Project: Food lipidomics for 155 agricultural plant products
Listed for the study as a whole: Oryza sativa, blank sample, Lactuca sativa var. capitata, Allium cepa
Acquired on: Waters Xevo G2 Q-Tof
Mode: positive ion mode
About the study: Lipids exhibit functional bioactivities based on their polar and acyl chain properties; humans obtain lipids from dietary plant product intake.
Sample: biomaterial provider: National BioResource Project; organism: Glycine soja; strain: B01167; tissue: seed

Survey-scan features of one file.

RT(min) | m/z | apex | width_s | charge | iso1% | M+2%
7.20 | 942.716 | 7.5e2 | 18 | - | - | -
7.20 | 914.902 | 7.3e2 | 10 | - | - | -
7.20 | 997.806 | 6.4e2 | 12 | - | - | -
7.24 | 982.810 | 2.2e3 | 13 | - | - | -
7.24 | 968.815 | 2.0e3 | 10 | - | - | -
7.24 | 674.595 | 1.1e3 | 8 | - | - | -
7.27 | 949.778 | 1.1e3 | 12 | 1 | 54 | -
7.27 | 839.682 | 8.1e2 | 8 | - | - | -
7.27 | 713.492 | 7.8e2 | 17 | - | - | -
7.30 | 984.809 | 2.1e3 | 5 | - | - | -
7.30 | 427.374 | 1.4e3 | 34 | - | - | -
7.30 | 188.960 | 1.1e3 | 19 | - | - | -
7.30 | 897.753 | 7.0e2 | 17 | - | - | -
7.30 | 867.794 | 6.1e2 | 9 | - | - | -
7.31 | 986.831 | 1.6e3 | 31 | - | - | -
7.31 | 749.619 | 1.1e3 | 5 | - | - | -
7.31 | 1056.869 | 9.4e2 | 11 | - | - | -
7.31 | 399.347 | 9.3e2 | 21 | - | - | -
7.31 | 894.721 | 8.8e2 | 4 | - | - | -
7.31 | 169.083 | 6.7e2 | 15 | - | - | -
7.31 | 782.577 | 6.6e2 | 5 | - | - | -
7.33 | 149.931 | 1.7e3 | 69 | - | - | -
7.33 | 228.196 | 1.6e3 | 9 | - | - | -
7.33 | 813.654 | 1.5e3 | 5 | - | - | -
7.33 | 1038.841 | 1.3e3 | 3 | - | - | -
7.33 | 188.957 | 1.2e3 | 20 | - | - | -
7.33 | 420.312 | 9.6e2 | 23 | - | - | -
7.33 | 981.791 | 9.1e2 | 15 | - | - | -
7.33 | 867.708 | 6.9e2 | 15 | - | - | -
7.35 | 905.715 | 1.9e3 | 15 | - | - | -
7.39 | 962.771 | 2.1e3 | 9 | - | - | -
7.39 | 769.655 | 2.0e3 | 5 | - | - | -
7.39 | 815.683 | 1.5e3 | 11 | - | - | -
7.39 | 945.823 | 1.1e3 | 19 | - | - | -
7.42 | 934.785 | 1.5e3 | 17 | - | - | -
7.42 | 889.585 | 1.2e3 | 10 | - | - | -
7.46 | 251.184 | 1.7e3 | 80 | - | - | -
7.46 | 854.702 | 1.4e3 | 12 | - | - | -
7.46 | 1005.846 | 9.7e2 | 12 | - | - | -
7.46 | 990.855 | 7.9e2 | 18 | - | - | -
7.46 | 183.098 | 6.4e2 | 17 | - | - | -
7.46 | 193.143 | 6.2e2 | 20 | - | - | -
7.49 | 147.930 | 2.1e3 | 34 | - | - | -
7.49 | 959.827 | 1.5e3 | 18 | - | - | -
7.49 | 935.805 | 8.6e2 | 12 | - | - | -
7.49 | 371.314 | 8.0e2 | 10 | - | - | -
7.49 | 1044.886 | 7.2e2 | 10 | - | - | -
7.49 | 716.521 | 7.0e2 | 32 | - | - | -
7.49 | 970.871 | 7.0e2 | 20 | - | - | -
7.52 | 862.641 | 1.2e3 | 8 | - | - | -
7.52 | 971.801 | 1.2e3 | 14 | 1 | 96 | -
7.52 | 945.733 | 9.1e2 | 27 | - | - | -
7.52 | 171.150 | 7.9e2 | 18 | - | - | -
7.56 | 908.775 | 1.4e3 | 18 | - | - | -
7.56 | 227.126 | 1.2e3 | 12 | - | - | -
7.56 | 211.133 | 7.9e2 | 14 | - | - | -
7.59 | 887.652 | 1.7e3 | 10 | - | - | -
7.59 | 190.958 | 1.6e3 | 20 | - | - | -
7.59 | 985.824 | 1.6e3 | 10 | - | - | -
7.59 | 946.833 | 8.4e2 | 14 | - | - | -
7.59 | 994.821 | 7.6e2 | 20 | - | - | -
7.62 | 966.767 | 1.1e3 | 14 | - | - | -
7.62 | 195.123 | 6.2e2 | 12 | - | - | -
7.65 | 982.810 | 2.2e3 | 20 | - | - | -
7.65 | 948.759 | 2.2e3 | 12 | - | - | -
7.65 | 934.621 | 1.3e3 | 6 | - | - | -
7.65 | 1003.799 | 8.2e2 | 10 | - | - | -
7.69 | 892.142 | 2.0e3 | 6 | - | - | -
7.69 | 899.753 | 1.2e3 | 16 | - | - | -
7.69 | 905.792 | 9.6e2 | 16 | - | - | -
7.69 | 993.800 | 8.3e2 | 28 | - | - | -
7.72 | 973.850 | 1.9e3 | 10 | - | - | -
7.75 | 915.660 | 9.8e2 | 12 | - | - | -
7.79 | 714.507 | 2.0e3 | 14 | - | - | -
7.79 | 946.768 | 1.9e3 | 10 | - | - | -
7.79 | 151.098 | 7.1e2 | 28 | - | - | -
7.82 | 419.315 | 2.1e3 | 17 | - | - | -
7.82 | 930.807 | 1.7e3 | 6 | - | - | -
7.82 | 987.835 | 7.8e2 | 16 | - | - | -
7.82 | 103.113 | 7.1e2 | 25 | - | - | -
7.85 | 945.754 | 1.3e3 | 16 | - | - | -
7.85 | 392.282 | 1.1e3 | 12 | - | - | -
7.85 | 998.819 | 8.2e2 | 19 | - | - | -
7.88 | 912.768 | 1.7e3 | 21 | - | - | -
7.92 | 970.824 | 1.9e3 | 27 | - | - | -
7.92 | 1038.617 | 1.1e3 | 11 | - | - | -
7.92 | 996.798 | 8.4e2 | 15 | - | - | -
7.96 | 939.795 | 1.7e3 | 6 | - | - | -
7.96 | 969.798 | 9.4e2 | 24 | - | - | -
8.00 | 893.626 | 1.7e3 | 15 | - | - | -
8.00 | 879.723 | 6.8e2 | 21 | - | - | -
8.03 | 919.725 | 1.5e3 | 13 | - | - | -
8.06 | 925.774 | 2.0e3 | 8 | - | - | -
8.06 | 959.844 | 1.5e3 | 15 | - | - | -
8.06 | 931.817 | 1.4e3 | 9 | - | - | -
8.06 | 712.491 | 9.1e2 | 26 | - | - | -
8.06 | 780.706 | 8.6e2 | 11 | - | - | -
8.06 | 888.781 | 8.6e2 | 13 | - | - | -
8.10 | 1000.880 | 2.3e3 | 15 | - | - | -
8.10 | 947.806 | 1.6e3 | 13 | - | - | -
8.10 | 707.650 | 1.6e3 | 9 | - | - | -
8.10 | 103.110 | 8.0e2 | 47 | - | - | -
8.14 | 147.933 | 2.0e3 | 13 | - | - | -
8.14 | 947.824 | 1.2e3 | 23 | - | - | -
8.21 | 981.817 | 7.2e2 | 15 | - | - | -
8.25 | 975.809 | 8.2e2 | 11 | - | - | -
8.25 | 881.557 | 6.1e2 | 19 | - | - | -
8.28 | 1040.649 | 1.2e3 | 11 | - | - | -
8.28 | 1041.627 | 8.3e2 | 8 | - | - | -
8.32 | 901.701 | 1.9e3 | 17 | - | - | -
8.32 | 980.820 | 8.3e2 | 13 | - | - | -
8.32 | 794.717 | 5.9e2 | 22 | - | - | -
8.35 | 860.733 | 2.1e3 | 15 | - | - | -
8.35 | 920.828 | 1.6e3 | 11 | - | - | -
8.35 | 892.736 | 1.2e3 | 19 | 1 | 64 | -
8.39 | 808.737 | 1.2e3 | 15 | - | - | -
8.39 | 1011.863 | 7.8e2 | 13 | - | - | -
8.39 | 188.961 | 7.5e2 | 9 | - | - | -
8.42 | 951.797 | 1.6e3 | 17 | - | - | -
8.42 | 708.660 | 1.6e3 | 11 | - | - | -
8.42 | 962.848 | 1.5e3 | 11 | - | - | -
8.42 | 977.865 | 8.2e2 | 26 | - | - | -
8.46 | 958.840 | 9.1e2 | 8 | - | - | -
8.46 | 894.670 | 7.0e2 | 19 | - | - | -
8.49 | 894.691 | 1.1e3 | 15 | - | - | -
8.56 | 881.423 | 1.3e3 | 15 | - | - | -
8.56 | 902.675 | 1.1e3 | 13 | - | - | -
8.56 | 1040.661 | 9.5e2 | 11 | - | - | -
8.56 | 882.212 | 7.0e2 | 13 | - | - | -
8.61 | 881.746 | 2.2e3 | 15 | 1 | 66 | -
8.61 | 901.598 | 1.7e3 | 19 | - | - | -
8.61 | 881.778 | 1.1e3 | 15 | - | - | -
8.61 | 870.740 | 1.0e3 | 11 | - | - | -
8.61 | 983.850 | 9.3e2 | 17 | - | - | -
8.64 | 894.748 | 1.3e3 | 11 | - | - | -
8.64 | 986.834 | 1.3e3 | 11 | - | - | -
8.64 | 991.663 | 1.0e3 | 11 | - | - | -
8.64 | 796.740 | 8.8e2 | 19 | - | - | -
8.64 | 903.165 | 6.6e2 | 11 | - | - | -
8.67 | 972.834 | 2.1e3 | 45 | - | - | -
8.67 | 946.847 | 1.4e3 | 8 | - | - | -
8.67 | 955.826 | 1.3e3 | 22 | - | - | -
8.71 | 978.839 | 8.6e2 | 15 | - | - | -
8.71 | 392.287 | 7.8e2 | 8 | - | - | -
8.74 | 714.505 | 2.3e3 | 17 | - | - | -
8.74 | 953.831 | 1.6e3 | 15 | - | - | -
8.74 | 149.932 | 1.4e3 | 36 | - | - | -
8.74 | 810.755 | 1.1e3 | 17 | - | - | -
8.74 | 871.767 | 8.1e2 | 10 | - | - | -
8.85 | 1005.879 | 1.4e3 | 9 | - | - | -
8.85 | 931.826 | 1.3e3 | 11 | - | - | -
8.85 | 103.113 | 6.7e2 | 40 | - | - | -
8.89 | 948.820 | 7.6e2 | 19 | - | - | -
8.89 | 958.836 | 7.1e2 | 21 | 1 | 90 | -
8.92 | 998.865 | 1.5e3 | 19 | - | - | -
8.92 | 989.851 | 1.2e3 | 11 | - | - | -
8.92 | 392.283 | 1.1e3 | 10 | - | - | -
8.96 | 992.678 | 1.8e3 | 15 | - | - | -
8.96 | 190.961 | 1.1e3 | 27 | - | - | -
8.96 | 603.529 | 1.0e3 | 12 | - | - | -
8.99 | 985.850 | 1.4e3 | 15 | - | - | -
8.99 | 902.525 | 9.8e2 | 19 | 2 | 73 | -
8.99 | 986.870 | 9.2e2 | 17 | - | - | -
9.02 | 907.751 | 1.0e3 | 13 | - | - | -
9.06 | 865.797 | 2.1e3 | 15 | - | - | -
9.06 | 996.850 | 9.0e2 | 13 | - | - | -
9.06 | 980.843 | 8.8e2 | 17 | - | - | -
9.06 | 836.779 | 8.4e2 | 11 | - | - | -
9.06 | 691.509 | 6.1e2 | 34 | - | - | -
9.10 | 228.198 | 1.2e3 | 19 | - | - | -
9.10 | 926.566 | 7.4e2 | 17 | - | - | -
9.13 | 892.725 | 7.8e2 | 17 | - | - | -
9.17 | 706.645 | 2.2e3 | 17 | 1 | 58 | -
9.17 | 714.503 | 2.0e3 | 80 | - | - | -
9.17 | 171.150 | 1.2e3 | 10 | - | - | -
9.17 | 691.616 | 9.9e2 | 13 | - | - | -
9.17 | 870.749 | 9.6e2 | 15 | - | - | -
9.17 | 151.095 | 6.0e2 | 12 | - | - | -
9.20 | 419.310 | 1.9e3 | 25 | - | - | -
9.20 | 251.185 | 1.8e3 | 70 | - | - | -
9.23 | 838.790 | 9.9e2 | 11 | - | - | -
9.23 | 933.843 | 8.5e2 | 13 | - | - | -
9.23 | 965.841 | 8.4e2 | 8 | - | - | -
9.23 | 1001.881 | 8.3e2 | 13 | - | - | -
9.23 | 1020.681 | 5.6e2 | 11 | - | - | -
9.27 | 877.394 | 1.8e3 | 9 | - | - | -
9.27 | 879.114 | 1.5e3 | 9 | - | - | -
9.27 | 994.889 | 1.1e3 | 19 | - | - | -
9.27 | 961.855 | 9.3e2 | 17 | 1 | 64 | -
9.27 | 1005.876 | 8.1e2 | 19 | - | - | -
9.31 | 955.863 | 1.6e3 | 29 | - | - | -
9.31 | 1033.905 | 1.6e3 | 15 | - | - | -
9.31 | 904.038 | 1.6e3 | 9 | - | - | -
9.31 | 993.716 | 9.6e2 | 15 | - | - | -
9.31 | 987.881 | 8.0e2 | 21 | - | - | -
9.34 | 397.381 | 2.2e3 | 11 | - | - | -
9.34 | 1032.910 | 2.1e3 | 10 | 1 | 89 | -
9.34 | 991.682 | 1.7e3 | 9 | - | - | -
9.34 | 690.503 | 1.3e3 | 54 | - | - | -
9.34 | 904.408 | 1.3e3 | 8 | - | - | -
9.34 | 923.720 | 1.2e3 | 20 | - | - | -
9.34 | 906.737 | 1.1e3 | 12 | - | - | -
9.37 | 974.868 | 2.0e3 | 21 | - | - | -
9.37 | 392.279 | 1.5e3 | 13 | - | - | -
9.37 | 924.734 | 1.1e3 | 14 | - | - | -
9.37 | 171.131 | 1.1e3 | 15 | - | - | -
9.37 | 990.862 | 9.7e2 | 12 | 1 | 53 | -
9.37 | 986.851 | 9.6e2 | 10 | - | - | -
9.37 | 977.868 | 6.6e2 | 20 | - | - | -
9.37 | 910.791 | 6.0e2 | 17 | - | - | -
9.41 | 981.861 | 1.8e3 | 6 | - | - | -
9.44 | 897.774 | 1.8e3 | 36 | - | - | -
9.44 | 427.385 | 8.7e2 | 22 | - | - | -
9.44 | 171.147 | 7.8e2 | 12 | - | - | -
9.44 | 1059.920 | 7.7e2 | 12 | - | - | -
9.44 | 928.455 | 6.3e2 | 10 | - | - | -
9.47 | 999.864 | 2.0e3 | 13 | - | - | -
9.47 | 228.193 | 1.1e3 | 21 | - | - | -
9.47 | 930.019 | 7.5e2 | 8 | - | - | -
9.47 | 1044.930 | 6.8e2 | 13 | - | - | -
9.51 | 383.367 | 1.6e3 | 7 | - | - | -
9.51 | 129.106 | 1.1e3 | 21 | - | - | -
9.51 | 976.879 | 9.6e2 | 9 | - | - | -
9.51 | 1173.985 | 6.6e2 | 9 | - | - | -
9.54 | 371.314 | 6.3e2 | 27 | - | - | -
9.54 | 850.725 | 5.7e2 | 11 | - | - | -
9.56 | 279.158 | 1.3e3 | 34 | - | - | -
9.56 | 830.711 | 1.1e3 | 9 | - | - | -
9.56 | 227.130 | 8.4e2 | 60 | - | - | -
9.56 | 395.367 | 6.2e2 | 34 | - | - | -
9.56 | 428.378 | 5.7e2 | 21 | - | - | -
9.59 | 831.705 | 1.8e3 | 11 | - | - | -
9.59 | 901.796 | 1.6e3 | 27 | - | - | -
9.59 | 399.349 | 9.2e2 | 17 | - | - | -
9.59 | 183.104 | 8.7e2 | 19 | - | - | -
9.59 | 193.144 | 5.7e2 | 38 | - | - | -
9.62 | 873.784 | 8.5e2 | 25 | - | - | -
9.62 | 949.876 | 6.6e2 | 12 | - | - | -
9.62 | 716.523 | 6.6e2 | 40 | - | - | -
9.65 | 409.382 | 1.7e3 | 10 | - | - | -
9.65 | 431.351 | 1.3e3 | 8 | - | - | -
9.65 | 708.660 | 1.2e3 | 10 | - | - | -
9.65 | 716.512 | 6.5e2 | 33 | - | - | -
9.68 | 735.670 | 1.0e3 | 8 | - | - | -
9.72 | 309.225 | 7.0e2 | 27 | - | - | -
9.72 | 1002.862 | 6.1e2 | 19 | - | - | -
9.76 | 1034.922 | 1.5e3 | 10 | - | - | -
9.76 | 960.872 | 1.4e3 | 18 | 1 | 48 | -
9.76 | 978.875 | 8.7e2 | 8 | - | - | -
9.76 | 207.153 | 5.7e2 | 22 | - | - | -
9.82 | 1021.878 | 1.5e3 | 12 | - | - | -
9.82 | 1174.986 | 6.3e2 | 7 | 1 | 94 | -
9.82 | 1004.863 | 6.2e2 | 8 | - | - | -
9.86 | 169.085 | 1.3e3 | 10 | - | - | -
9.86 | 151.094 | 7.4e2 | 10 | - | - | -
9.86 | 211.134 | 6.2e2 | 35 | - | - | -
9.86 | 953.795 | 6.1e2 | 8 | - | - | -
9.88 | 1001.887 | 1.0e3 | 17 | 1 | 59 | -
9.88 | 873.766 | 8.8e2 | 17 | - | - | -
9.88 | 952.754 | 7.1e2 | 13 | - | - | -
9.90 | 195.121 | 6.7e2 | 8 | - | - | -
9.93 | 986.888 | 1.1e3 | 18 | - | - | -
9.93 | 901.784 | 7.4e2 | 13 | - | - | -
9.95 | 1028.915 | 1.2e3 | 10 | - | - | -
9.95 | 1012.886 | 1.2e3 | 10 | - | - | -
9.95 | 386.393 | 7.6e2 | 10 | - | - | -
9.95 | 957.402 | 6.2e2 | 6 | - | - | -
9.98 | 1027.896 | 2.3e3 | 10 | - | - | -
9.98 | 193.147 | 7.0e2 | 30 | - | - | -
9.98 | 1044.920 | 6.1e2 | 10 | - | - | -
10.01 | 1026.904 | 2.2e3 | 10 | - | - | -
10.01 | 712.479 | 7.1e2 | 25 | - | - | -
10.01 | 980.795 | 5.7e2 | 9 | - | - | -
10.04 | 923.790 | 1.4e3 | 10 | - | - | -
10.07 | 994.880 | 2.2e3 | 9 | - | - | -
10.07 | 427.380 | 1.2e3 | 19 | - | - | -
10.07 | 939.776 | 8.8e2 | 8 | - | - | -
10.09 | 190.958 | 1.4e3 | 70 | - | - | -
10.09 | 183.098 | 8.4e2 | 11 | - | - | -
10.09 | 901.798 | 8.0e2 | 19 | - | - | -
10.12 | 899.785 | 1.7e3 | 26 | - | - | -
10.12 | 872.768 | 1.7e3 | 27 | - | - | -
10.12 | 894.746 | 1.5e3 | 38 | 1 | 66 | -
10.12 | 897.767 | 1.5e3 | 19 | - | - | -
10.12 | 949.811 | 1.2e3 | 9 | 1 | 94 | -
10.12 | 881.823 | 8.3e2 | 9 | - | - | -
10.12 | 171.101 | 6.4e2 | 14 | - | - | -
10.12 | 965.781 | 6.1e2 | 9 | - | - | -
10.14 | 1010.904 | 1.4e3 | 8 | - | - | -
10.14 | 1052.917 | 1.2e3 | 6 | - | - | -
10.14 | 1004.804 | 1.1e3 | 8 | - | - | -
10.14 | 151.097 | 6.4e2 | 23 | - | - | -
10.14 | 1054.913 | 6.4e2 | 8 | - | - | -
10.16 | 712.500 | 7.2e2 | 21 | - | - | -
10.16 | 998.920 | 6.9e2 | 9 | - | - | -
10.19 | 911.809 | 1.9e3 | 12 | - | - | -
10.19 | 991.797 | 9.0e2 | 7 | - | - | -
10.19 | 155.108 | 5.8e2 | 33 | - | - | -
10.19 | 415.356 | 5.6e2 | 11 | - | - | -
10.22 | 976.838 | 2.1e3 | 7 | - | - | -
10.22 | 147.932 | 2.1e3 | 128 | - | - | -
10.25 | 976.887 | 1.7e3 | 13 | - | - | -
10.25 | 1004.902 | 1.3e3 | 8 | - | - | -
10.25 | 151.099 | 7.6e2 | 13 | - | - | -
10.28 | 975.914 | 1.9e3 | 11 | - | - | -
10.28 | 696.659 | 7.4e2 | 19 | - | - | -
10.28 | 876.799 | 6.5e2 | 24 | 1 | 42 | -
10.28 | 989.900 | 6.1e2 | 10 | - | - | -
10.31 | 932.728 | 2.1e3 | 12 | - | - | -
10.31 | 934.682 | 7.8e2 | 11 | - | - | -
10.31 | 935.770 | 7.5e2 | 8 | - | - | -
10.31 | 875.785 | 7.4e2 | 24 | - | - | -
10.31 | 873.780 | 5.9e2 | 11 | - | - | -
10.33 | 416.364 | 6.1e2 | 14 | - | - | -
10.35 | 1088.977 | 6.3e2 | 13 | 1 | 51 | -
10.35 | 1042.929 | 6.3e2 | 16 | - | - | -
10.38 | 1008.898 | 1.3e3 | 9 | - | - | -
10.38 | 1029.919 | 1.1e3 | 12 | - | - | -
10.38 | 1074.958 | 7.2e2 | 10 | 1 | 105 | -
10.38 | 449.340 | 6.8e2 | 9 | - | - | -
10.38 | 713.491 | 6.6e2 | 9 | - | - | -
10.39 | 188.959 | 1.7e3 | 102 | - | - | -
10.39 | 427.381 | 1.1e3 | 12 | - | - | -
10.39 | 1015.911 | 8.9e2 | 13 | - | - | -
10.39 | 965.859 | 8.8e2 | 12 | 1 | 35 | -
10.41 | 444.401 | 8.1e2 | 18 | - | - | -
10.41 | 716.501 | 5.6e2 | 11 | - | - | -
10.42 | 229.143 | 9.1e2 | 6 | - | - | -
10.42 | 899.803 | 6.2e2 | 18 | - | - | -
10.44 | 1012.930 | 1.2e3 | 4 | - | - | -
10.44 | 399.344 | 9.0e2 | 30 | - | - | -
10.44 | 416.369 | 6.4e2 | 6 | - | - | -
10.44 | 1040.932 | 6.2e2 | 7 | - | - | -
10.45 | 1028.934 | 1.4e3 | 6 | - | - | -
10.45 | 169.089 | 6.8e2 | 17 | - | - | -
10.47 | 1027.943 | 2.3e3 | 7 | - | - | -
10.47 | 1028.900 | 8.5e2 | 18 | - | - | -
10.47 | 1058.957 | 6.0e2 | 3 | - | - | -
10.48 | 1055.937 | 1.2e3 | 10 | - | - | -
10.48 | 1054.932 | 1.0e3 | 8 | - | - | -
10.48 | 205.083 | 6.7e2 | 19 | - | - | -
10.51 | 420.312 | 1.4e3 | 7 | - | - | -
10.51 | 227.128 | 1.0e3 | 16 | - | - | -
10.51 | 211.130 | 6.9e2 | 17 | - | - | -
10.51 | 183.103 | 5.9e2 | 38 | - | - | -
10.53 | 714.508 | 1.3e3 | 12 | - | - | -
10.53 | 1017.928 | 8.3e2 | 6 | - | - | -
10.53 | 429.378 | 6.7e2 | 12 | - | - | -
10.53 | 1102.973 | 6.2e2 | 3 | - | - | -
10.53 | 716.525 | 5.7e2 | 5 | - | - | -
10.55 | 967.807 | 1.8e3 | 9 | - | - | -
10.55 | 1000.919 | 8.5e2 | 4 | - | - | -
10.55 | 902.822 | 5.9e2 | 14 | - | - | -
10.56 | 968.826 | 7.6e2 | 6 | - | - | -
10.58 | 951.837 | 2.1e3 | 12 | - | - | -
10.58 | 874.784 | 1.2e3 | 24 | 1 | 45 | -
10.58 | 900.791 | 1.1e3 | 20 | 1 | 49 | -
10.58 | 171.152 | 8.6e2 | 7 | - | - | -
10.61 | 1013.921 | 1.8e3 | 16 | 1 | 65 | -
10.61 | 872.759 | 1.0e3 | 11 | - | - | -
10.61 | 908.889 | 5.6e2 | 7 | - | - | -
10.63 | 892.730 | 7.9e2 | 10 | 1 | 38 | -
10.63 | 151.094 | 7.3e2 | 11 | - | - | -
10.64 | 940.855 | 1.4e3 | 6 | - | - | -
10.64 | 909.873 | 1.1e3 | 8 | - | - | -
10.64 | 1052.950 | 5.6e2 | 8 | - | - | -
10.65 | 955.819 | 1.4e3 | 6 | 1 | 70 | -
10.65 | 253.141 | 6.1e2 | 9 | - | - | -
10.67 | 966.836 | 1.0e3 | 4 | - | - | -
10.67 | 900.804 | 8.8e2 | 6 | - | - | -
10.67 | 1051.932 | 6.9e2 | 5 | - | - | -
10.69 | 896.769 | 2.1e3 | 29 | - | - | -
10.69 | 392.287 | 2.0e3 | 32 | - | - | -
10.69 | 902.807 | 1.0e3 | 12 | - | - | -
10.70 | 171.149 | 1.0e3 | 37 | - | - | -
10.70 | 371.312 | 5.6e2 | 13 | - | - | -
10.73 | 872.771 | 1.2e3 | 13 | - | - | -
10.73 | 901.801 | 9.4e2 | 14 | - | - | -
10.73 | 1004.864 | 6.4e2 | 5 | - | - | -
10.73 | 961.084 | 5.8e2 | 5 | - | - | -
10.75 | 898.784 | 1.7e3 | 12 | - | - | -
10.75 | 415.366 | 6.4e2 | 7 | - | - | -
10.76 | 1016.911 | 8.3e2 | 10 | - | - | -
10.76 | 961.144 | 6.8e2 | 6 | - | - | -
10.78 | 1077.985 | 9.1e2 | 8 | - | - | -
10.78 | 990.923 | 8.0e2 | 7 | - | - | -
10.78 | 155.107 | 6.5e2 | 8 | - | - | -
10.79 | 894.758 | 1.2e3 | 24 | - | - | -
10.79 | 874.798 | 5.7e2 | 7 | - | - | -
10.80 | 207.158 | 7.7e2 | 8 | - | - | -
10.80 | 1090.996 | 5.9e2 | 6 | 1 | 65 | 41
10.82 | 874.786 | 6.9e2 | 7 | - | - | -
10.85 | 1028.939 | 2.0e3 | 9 | 1 | 45 | 73
10.85 | 151.097 | 7.8e2 | 14 | - | - | -
10.85 | 895.752 | 7.1e2 | 5 | - | - | -
10.87 | 1007.830 | 1.6e3 | 6 | 1 | 62 | -
10.87 | 896.774 | 1.5e3 | 6 | - | - | -
10.87 | 990.938 | 9.6e2 | 7 | - | - | -
10.87 | 870.765 | 9.3e2 | 4 | - | - | -
10.88 | 950.888 | 9.9e2 | 10 | - | - | -
